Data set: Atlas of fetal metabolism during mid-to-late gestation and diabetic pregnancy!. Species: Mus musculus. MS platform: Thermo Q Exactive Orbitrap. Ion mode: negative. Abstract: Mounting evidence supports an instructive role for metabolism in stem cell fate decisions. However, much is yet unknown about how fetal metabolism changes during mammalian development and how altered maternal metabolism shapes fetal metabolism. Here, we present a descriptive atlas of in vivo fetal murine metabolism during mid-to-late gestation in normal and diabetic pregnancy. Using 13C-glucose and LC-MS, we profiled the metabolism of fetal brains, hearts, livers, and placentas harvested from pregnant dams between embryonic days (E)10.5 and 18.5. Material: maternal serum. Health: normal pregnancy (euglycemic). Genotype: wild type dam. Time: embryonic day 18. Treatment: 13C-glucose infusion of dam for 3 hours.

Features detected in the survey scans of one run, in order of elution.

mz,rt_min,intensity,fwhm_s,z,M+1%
358.8454,18.19,2.6e4,86,-,-
536.7804,18.19,2.6e4,147,-,-
327.9836,18.19,2.3e4,108,-,-
552.7546,18.19,1.5e4,79,-,-
182.9958,18.25,3.2e4,47,-,-
476.8150,18.25,2.8e4,140,-,-
120.0109,18.25,1.5e4,256,-,-
182.9873,18.31,9.4e4,36,-,-
182.8955,18.31,7.6e4,22,-,-
442.8283,18.31,2.3e4,133,-,-
94.9691,18.31,2.2e4,54,-,-
452.7982,18.31,1.7e4,182,-,-
334.8944,18.36,4.7e4,224,-,-
392.8328,18.36,4.1e4,133,-,-
352.8400,18.36,2.6e4,154,-,-
400.8663,18.43,2.0e4,137,-,-
266.9281,18.49,3.8e4,293,-,-
330.8583,18.49,3.4e4,283,-,-
454.8340,18.49,2.1e4,280,-,-
294.9022,18.55,8.6e4,221,-,-
182.8978,18.61,9.0e4,47,-,-
370.8506,18.61,4.9e4,273,-,-
194.9044,18.61,4.8e4,186,-,-
430.8165,18.61,1.9e4,275,-,-
311.1674,18.61,1.8e4,232,-,-
122.9659,18.66,4.2e5,317,-,-
188.9378,18.66,3.5e5,313,-,-
116.9269,18.66,8.6e4,344,-,-
182.9813,18.66,2.0e4,75,-,-
426.8533,18.66,1.5e4,276,-,-
162.9590,18.73,8.1e4,307,-,-
386.8451,18.73,1.7e4,238,-,-
206.9485,18.79,1.3e5,313,-,-
182.9448,18.79,2.8e4,18,-,-
146.9644,18.84,1.5e4,147,-,-
182.9902,18.91,1.0e5,28,-,-
224.9144,18.91,3.7e4,296,-,-
184.9864,18.91,3.5e4,43,-,-
184.9656,18.96,1.8e5,320,-,-
184.8944,18.96,2.4e4,50,-,-
171.9587,18.96,2.4e4,196,-,-
78.9574,18.96,2.0e4,324,-,-
228.9305,19.03,2.4e5,310,-,-
200.9559,19.03,9.7e4,297,-,-
272.9206,19.03,2.8e4,307,-,-
316.8911,19.03,2.7e4,303,-,-
342.8713,19.03,2.4e4,289,-,-
264.9073,19.03,2.1e4,192,-,-
312.9129,19.09,3.4e4,303,-,-
394.8581,19.09,1.5e4,303,-,-
183.0294,19.14,8.1e4,94,-,-
182.9350,19.21,1.1e5,22,-,-
460.8407,19.21,2.2e4,289,-,-
184.9900,19.21,1.6e4,14,-,-
118.9499,19.26,3.2e4,296,-,-
182.9983,19.26,1.6e4,43,-,-
166.9558,19.33,1.2e5,317,-,-
182.8957,19.39,7.4e4,18,-,-
185.0261,19.39,2.7e4,157,-,-
101.0592,19.44,3.2e5,43,-,-
158.9424,19.44,4.0e4,296,-,-
182.9461,19.44,2.8e4,44,-,-
300.9155,19.44,2.5e4,289,-,-
514.7983,19.44,1.6e4,251,-,-
182.9375,19.51,8.8e4,43,-,-
184.9342,19.51,2.9e4,72,-,-
184.9877,19.56,3.5e4,14,-,-
260.9223,19.56,2.4e4,283,-,-
438.8588,19.56,1.7e4,278,-,-
182.8977,19.62,9.4e4,29,-,-
182.9873,19.81,8.6e4,29,-,-
184.9316,19.81,3.3e4,75,-,-
94.9691,19.81,2.0e4,72,-,-
320.8891,19.86,2.9e4,282,-,-
101.0592,19.92,3.3e5,18,-,-
118.0074,19.92,1.5e4,301,-,-
254.9180,19.99,3.1e5,281,-,-
294.9103,19.99,7.1e4,281,-,-
276.9002,19.99,4.3e4,281,-,-
520.8065,20.04,3.3e4,292,1,27
256.9012,20.04,2.8e4,300,-,-
184.9527,20.04,2.1e4,79,-,-
182.9553,20.10,6.9e4,182,-,-
184.9514,20.10,2.5e4,206,-,-
182.9373,20.16,8.1e4,14,-,-
336.8665,20.16,7.8e4,292,-,-
184.9340,20.16,2.7e4,18,-,-
182.9981,20.16,2.1e4,39,-,-
492.8332,20.16,2.1e4,260,-,-
355.8765,20.22,2.3e4,267,-,-
178.9740,20.28,4.0e4,296,-,-
160.9632,20.28,3.7e4,300,-,-
101.0592,20.34,3.3e5,25,-,-
182.9875,20.34,9.3e4,53,-,-
376.8589,20.34,7.9e4,285,-,-
136.9605,20.34,1.6e4,275,-,-
337.8657,20.39,1.5e4,271,-,-
182.8962,20.46,9.8e4,45,-,-
166.0499,20.51,3.4e4,245,-,-
352.8943,20.51,2.1e4,250,-,-
